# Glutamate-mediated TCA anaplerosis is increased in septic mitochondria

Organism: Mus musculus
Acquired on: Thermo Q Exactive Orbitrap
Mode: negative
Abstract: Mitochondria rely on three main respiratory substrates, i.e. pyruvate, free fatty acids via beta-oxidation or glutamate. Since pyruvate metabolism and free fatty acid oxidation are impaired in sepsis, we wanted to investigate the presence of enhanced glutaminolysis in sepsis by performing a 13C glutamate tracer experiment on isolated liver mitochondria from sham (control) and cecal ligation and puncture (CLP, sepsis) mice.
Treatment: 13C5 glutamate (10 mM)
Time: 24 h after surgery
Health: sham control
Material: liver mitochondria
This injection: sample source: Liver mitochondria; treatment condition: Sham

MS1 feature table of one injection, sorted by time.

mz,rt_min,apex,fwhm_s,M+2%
227.214,29.02,4.5e5,8,-
296.224,29.02,2.9e5,6,-
254.250,29.02,2.9e5,6,-
297.048,29.02,2.4e5,6,-
554.481,29.02,2.4e5,5,-
483.455,29.02,2.1e5,7,-
220.135,29.03,3.1e5,8,-
256.244,29.03,2.3e5,12,-
287.235,29.03,2.1e5,7,-
285.208,29.05,1.1e6,8,-
477.397,29.05,6.1e5,8,-
149.061,29.05,3.6e5,8,-
354.266,29.05,2.1e5,7,-
352.250,29.06,5.7e5,6,-
255.199,29.06,5.0e5,10,-
257.132,29.06,4.2e5,5,-
220.148,29.06,2.2e5,8,-
441.372,29.07,5.3e5,7,-
302.235,29.07,3.7e5,6,-
238.146,29.09,5.8e5,6,-
287.224,29.10,3.1e5,6,-
335.224,29.11,2.5e5,6,-
129.092,29.11,2.1e5,8,-
358.240,29.13,2.5e6,6,-
383.256,29.13,1.9e6,6,-
419.233,29.13,2.5e5,4,-
359.085,29.13,2.4e5,6,-
265.148,29.13,2.2e5,10,-
315.255,29.14,1.1e6,8,-
607.507,29.14,3.6e5,7,-
307.257,29.14,2.6e5,29,-
256.245,29.14,2.2e5,17,-
583.473,29.14,2.0e5,25,-
351.266,29.15,5.0e6,7,2
353.282,29.15,2.5e5,8,-
128.108,29.16,1.7e6,7,-
222.151,29.16,1.1e6,7,-
264.198,29.16,2.2e5,9,-
255.241,29.17,1.2e6,7,-
407.282,29.17,5.7e5,6,-
270.209,29.17,2.1e5,13,-
208.135,29.17,2.1e5,8,-
243.198,29.17,2.0e5,8,-
361.251,29.18,3.4e5,6,-
229.182,29.18,2.7e5,10,-
415.356,29.19,3.3e5,14,-
355.309,29.19,2.6e5,6,-
361.239,29.20,1.0e6,7,-
528.312,29.20,2.6e5,96,-
415.330,29.20,2.0e5,6,-
255.228,29.21,1.3e6,11,-
257.241,29.22,2.1e6,3,-
255.227,29.22,1.4e6,19,-
387.253,29.22,3.1e5,35,-
423.324,29.23,7.2e5,8,-
326.235,29.23,6.2e5,7,-
266.214,29.23,3.6e5,9,-
272.224,29.23,2.4e5,10,-
522.455,29.24,3.1e5,6,-
453.283,29.24,9.8e5,139,-
241.182,29.24,3.7e5,6,-
365.282,29.24,3.2e5,8,-
251.166,29.26,3.4e5,7,-
255.246,29.26,2.4e5,11,-
354.266,29.27,4.1e5,6,-
257.241,29.28,1.8e6,9,-
371.329,29.28,1.7e6,6,-
255.241,29.29,1.0e6,9,-
255.243,29.29,3.4e5,13,-
129.092,29.30,2.8e5,6,-
369.277,29.31,6.6e5,7,-
399.324,29.32,4.3e5,16,-
228.161,29.32,3.3e5,12,-
309.256,29.32,2.0e5,5,-
288.219,29.33,8.5e5,6,-
243.191,29.34,6.3e5,5,-
580.364,29.35,4.0e6,196,-
337.287,29.35,3.1e5,11,-
79.957,29.36,3.7e5,6,-
96.960,29.37,1.9e6,3,-
347.152,29.38,1.5e6,5,4
581.367,29.38,1.2e6,185,-
786.495,29.38,2.1e5,5,-
266.149,29.39,1.1e6,4,-
375.267,29.39,3.3e5,5,-
293.213,29.39,2.0e5,9,-
302.235,29.40,2.1e6,5,-
429.156,29.40,2.0e5,5,-
214.182,29.44,2.0e6,208,-
185.155,29.44,7.2e5,10,-
309.154,29.44,6.9e5,19,-
291.161,29.45,2.1e5,7,-
142.124,29.47,8.5e5,9,-
299.235,29.47,3.2e5,10,-
479.388,29.47,3.0e5,8,-
415.356,29.48,4.8e5,10,-
415.319,29.48,2.2e5,7,-
269.213,29.51,2.5e6,9,-
346.261,29.51,9.1e5,6,-
429.372,29.52,3.6e5,9,-
372.256,29.53,4.1e5,7,-
344.245,29.53,2.6e5,15,-
247.171,29.54,6.9e5,8,-
379.157,29.54,6.5e5,9,-
183.012,29.54,3.7e5,8,-
611.550,29.54,2.1e5,6,-
315.255,29.55,1.5e6,6,-
212.166,29.55,6.6e5,12,-
313.240,29.55,5.3e5,7,-
515.420,29.55,4.9e5,7,-
355.309,29.56,4.8e6,6,-
256.240,29.56,7.9e5,6,-
418.305,29.56,5.8e5,6,-
653.470,29.56,5.3e5,5,-
393.283,29.56,4.7e5,6,-
392.289,29.56,3.1e5,6,-
459.357,29.56,2.4e5,6,-
302.235,29.57,6.3e5,6,-
401.315,29.58,2.2e5,7,-
197.155,29.59,1.1e6,12,-
311.224,29.60,2.3e5,7,-
333.256,29.61,4.2e5,6,-
317.213,29.61,2.4e5,8,-
371.293,29.61,2.1e5,19,-
369.277,29.62,1.1e6,7,-
267.198,29.63,1.8e6,6,-
401.340,29.65,1.2e6,8,-
277.182,29.65,3.0e5,10,-
291.198,29.66,5.0e5,5,-
299.224,29.66,4.5e5,6,-
185.155,29.67,2.1e6,7,-
494.296,29.71,2.2e5,5,-
352.251,29.72,2.0e5,12,-
299.271,29.72,2.0e5,28,-
266.214,29.73,4.4e6,11,-
457.403,29.73,1.6e6,19,4
265.230,29.73,2.0e5,9,-
348.240,29.74,2.2e5,6,-
417.278,29.75,2.2e5,7,-
181.010,29.76,2.6e5,70,-
359.256,29.77,8.1e5,6,-
555.352,29.78,9.2e5,86,-
299.235,29.78,4.2e5,7,15
319.229,29.78,2.6e5,11,-
243.197,29.79,2.6e6,6,-
271.229,29.79,2.6e6,12,-
312.173,29.79,9.5e5,5,-
353.282,29.79,2.2e5,9,-
429.372,29.79,2.2e5,8,-
414.303,29.80,6.2e5,5,-
221.155,29.81,1.5e6,9,-
483.314,29.81,1.2e6,5,5
617.275,29.84,2.9e5,5,-
257.241,29.84,2.5e5,14,-
389.292,29.86,2.1e6,14,-
346.261,29.86,4.7e5,8,-
554.348,29.87,3.2e6,107,-
365.282,29.87,2.2e5,7,-
425.304,29.88,1.3e6,7,-
293.213,29.88,6.4e5,6,-
415.319,29.88,3.2e5,9,-
401.259,29.88,2.6e5,7,-
210.151,29.89,3.7e6,54,-
542.254,29.90,4.8e5,5,-
279.146,29.91,2.9e5,7,-
323.235,29.91,2.7e5,6,-
279.165,29.93,5.4e5,5,-
287.224,29.93,3.8e5,11,-
295.229,29.95,3.3e6,7,2
505.259,29.95,1.3e6,8,5
328.250,29.95,5.0e5,6,-
268.229,29.96,6.7e5,5,-
278.225,29.96,4.1e5,6,-
376.262,29.96,2.8e5,27,-
257.156,29.96,2.6e5,7,-
355.298,29.96,2.1e5,16,-
232.172,29.97,4.0e5,5,-
529.259,29.98,8.8e5,6,-
428.210,29.98,2.1e5,5,-
447.325,29.99,2.1e5,6,-
199.171,30.00,2.3e6,6,-
323.170,30.02,9.3e5,18,-
393.350,30.02,3.3e5,6,-
439.308,30.02,2.8e5,13,-
343.229,30.03,5.3e5,9,-
832.515,30.03,2.0e5,9,-
317.213,30.04,2.5e5,5,-
475.177,30.04,2.2e5,8,-
183.012,30.05,5.7e5,9,-
325.287,30.05,3.2e5,6,-
385.309,30.05,3.2e5,7,-
77.794,30.05,2.9e5,9,-
623.346,30.05,2.4e5,5,-
125.097,30.06,2.9e6,9,-
277.185,30.06,3.1e5,6,-
806.499,30.06,2.8e5,10,-
393.173,30.07,1.8e6,9,6
203.130,30.07,8.9e5,8,-
347.245,30.07,5.5e5,7,-
143.108,30.07,4.0e5,9,-
284.224,30.07,2.8e5,8,-
481.259,30.08,2.4e6,6,4
399.361,30.08,2.0e5,8,-
198.151,30.08,2.0e5,6,-
444.408,30.09,5.8e5,38,-
311.179,30.13,8.2e5,4,-
362.246,30.13,2.3e5,23,-
469.439,30.14,4.2e5,17,-
443.387,30.14,3.7e5,13,-
311.183,30.14,2.6e5,8,-
391.311,30.16,3.5e5,9,-
480.311,30.17,1.6e6,139,-
271.229,30.17,1.3e6,6,-
371.293,30.17,3.5e5,9,-
397.228,30.18,2.3e6,5,5
269.207,30.18,1.7e6,6,4
319.229,30.18,5.7e5,17,-
184.135,30.18,2.3e5,6,-
281.250,30.19,4.5e6,6,-
369.277,30.19,7.5e5,8,-
283.229,30.19,5.1e5,9,-
329.162,30.20,3.0e5,6,-
417.324,30.20,3.0e5,19,-
391.264,30.21,1.3e6,17,-
247.171,30.21,3.1e5,6,-
402.278,30.21,2.9e5,6,-
250.182,30.24,4.7e5,6,-
401.292,30.24,3.1e5,12,-
313.240,30.25,5.3e5,6,-
393.260,30.25,3.8e5,17,-
429.372,30.26,1.9e5,6,-
223.171,30.27,3.9e6,6,-
441.255,30.27,9.6e5,6,-
210.151,30.28,3.9e6,9,-
293.213,30.28,2.4e6,5,-
326.189,30.28,1.7e6,4,-
465.335,30.28,2.3e5,6,-
337.287,30.29,7.2e5,6,-
399.324,30.30,3.3e5,17,-
415.356,30.31,3.1e6,9,3
263.166,30.31,2.1e5,6,-
701.292,30.32,1.0e6,5,-
421.228,30.32,8.8e5,5,-
280.160,30.32,6.9e5,156,-
291.201,30.32,4.2e5,7,-
526.461,30.32,4.0e5,19,-
95.953,30.32,3.6e5,88,-
281.108,30.32,3.1e5,7,-
643.290,30.33,1.1e6,5,-
485.281,30.33,7.1e5,5,-
341.129,30.33,3.3e5,8,-
271.229,30.35,1.2e6,6,-
433.333,30.35,2.2e5,6,-
338.271,30.36,4.3e5,6,-
397.356,30.36,3.2e5,7,-
315.255,30.36,2.8e5,8,-
569.233,30.36,2.4e5,6,-
246.151,30.36,2.3e5,8,-
413.376,30.37,2.1e6,7,4
457.378,30.37,3.2e5,6,-
428.351,30.37,2.9e5,9,-
359.256,30.37,2.2e5,7,-
269.213,30.38,4.1e6,6,-
520.270,30.38,4.6e5,6,-
263.214,30.38,2.0e5,5,-
257.213,30.39,4.6e5,12,-
566.252,30.39,3.9e5,6,-
529.307,30.39,2.9e5,4,-
152.996,30.39,2.7e5,6,-
373.047,30.39,2.0e5,6,-
496.414,30.40,3.2e5,7,-
590.252,30.40,2.8e5,5,-
312.219,30.40,2.7e5,7,-
430.367,30.41,6.3e5,9,-
370.345,30.43,5.4e5,9,-
425.376,30.44,4.7e5,7,-
589.278,30.45,3.6e5,5,-
205.160,30.46,3.3e6,3,-
425.308,30.46,4.0e5,21,-
637.277,30.46,3.7e5,6,-
429.335,30.46,3.3e5,7,-
531.275,30.47,4.0e6,5,5
337.185,30.47,6.6e5,21,-
362.256,30.48,2.6e6,6,-
391.273,30.48,4.0e5,6,-
327.234,30.48,2.2e5,7,-
456.427,30.48,2.1e5,14,-
213.187,30.49,6.9e5,10,-
338.212,30.49,2.0e5,7,-
149.010,30.50,6.0e5,5,-
371.293,30.50,4.0e5,6,-
449.353,30.50,2.2e5,19,-
165.041,30.51,1.3e6,6,-
473.398,30.51,5.6e5,16,-
281.257,30.51,4.1e5,5,-
183.012,30.51,3.9e5,7,-
432.223,30.52,1.1e6,5,-
407.189,30.52,1.0e6,7,-
321.221,30.52,6.0e5,5,-
657.460,30.52,2.2e5,7,-
297.244,30.53,2.1e6,10,-
346.251,30.53,8.0e5,7,-
455.423,30.53,5.7e5,18,-
651.377,30.53,2.1e5,4,-
589.391,30.53,2.0e5,5,-
338.271,30.54,4.5e5,7,-
584.491,30.54,3.6e5,8,-
265.182,30.54,3.1e5,7,-
325.177,30.55,8.6e5,4,-
495.275,30.55,2.1e5,6,-
203.130,30.56,3.7e5,15,-
397.356,30.56,3.4e5,6,-
457.378,30.56,2.9e5,6,-
413.376,30.57,3.4e6,7,3
629.423,30.57,2.5e5,8,-
271.229,30.58,2.0e6,6,-
637.542,30.58,5.0e5,11,-
695.631,30.58,3.2e5,7,-
538.424,30.59,3.9e5,6,-
645.306,30.59,3.0e5,6,-
478.403,30.59,2.8e5,7,-
514.380,30.59,2.7e5,6,-
409.345,30.59,2.4e5,13,-
353.175,30.60,1.0e6,6,-
559.337,30.61,2.1e5,4,-
87.045,30.62,4.8e6,157,-
237.187,30.62,1.4e6,6,-
883.530,30.62,2.1e5,60,-
445.256,30.63,5.8e5,20,-
70.314,30.63,5.2e5,13,-
800.580,30.63,3.2e5,112,-
802.596,30.63,3.0e5,16,-
341.271,30.63,2.1e5,14,-
344.245,30.64,2.0e6,7,-
284.224,30.64,1.4e6,7,-
566.481,30.64,8.8e5,6,-
282.261,30.64,3.8e5,7,-
443.387,30.64,3.3e5,6,-
983.809,30.64,3.1e5,14,-
776.580,30.64,2.8e5,13,-
683.387,30.64,2.3e5,13,-
478.296,30.65,3.0e6,80,-
585.488,30.65,1.4e6,13,8
325.196,30.65,5.0e5,7,-
366.227,30.65,3.1e5,20,-
804.611,30.65,2.2e5,13,-
213.075,30.65,2.1e5,8,-
317.226,30.66,2.8e5,10,-
349.237,30.66,2.7e5,15,-
272.224,30.67,1.2e6,6,-
727.610,30.67,7.4e5,17,-
627.540,30.67,6.0e5,16,-
281.237,30.67,4.2e5,8,-
1038.802,30.67,2.4e5,13,-
570.286,30.67,2.1e5,5,-
613.525,30.68,1.6e6,17,-
168.176,30.68,3.1e5,5,-
281.265,30.68,2.4e5,8,-
281.232,30.68,2.3e5,8,-
621.306,30.69,3.7e6,5,6
281.258,30.69,1.3e6,9,-
281.261,30.69,7.7e5,8,-
319.229,30.69,6.1e5,11,-
281.263,30.70,3.5e5,10,-
429.335,30.70,2.9e5,6,-
335.258,30.71,2.7e5,21,-
344.281,30.71,2.3e5,7,-
295.229,30.73,4.5e6,6,-
557.291,30.74,1.0e6,5,-
323.201,30.74,6.4e5,8,31
569.481,30.75,4.3e6,6,8
347.245,30.75,8.4e5,6,-
339.328,30.76,2.2e5,58,-
125.097,30.76,3.1e6,8,-
203.130,30.76,1.0e6,8,-
143.108,30.76,4.7e5,11,-
343.229,30.76,4.1e5,15,-
483.275,30.76,3.1e5,5,-
291.198,30.77,3.3e5,8,-
644.564,30.78,4.5e5,10,-
397.309,30.79,2.1e5,9,-
269.213,30.80,3.8e6,6,-
327.255,30.80,2.8e5,8,-
550.461,30.80,2.8e5,6,-
337.287,30.80,2.3e5,9,-
512.445,30.80,2.3e5,8,-
458.406,30.81,3.7e5,14,-
526.461,30.82,3.5e5,19,-
413.376,30.83,3.0e6,7,3
297.244,30.83,2.9e6,12,-
533.290,30.83,1.2e6,5,-
357.313,30.83,2.3e5,19,-
457.403,30.85,1.3e6,14,-
337.207,30.86,1.5e6,5,-
571.291,30.87,1.8e6,5,5
423.332,30.88,2.1e6,24,-
301.161,30.89,6.5e5,7,-
408.313,30.89,3.0e5,24,-
371.293,30.89,2.7e5,8,-
205.160,30.90,4.7e6,2,-
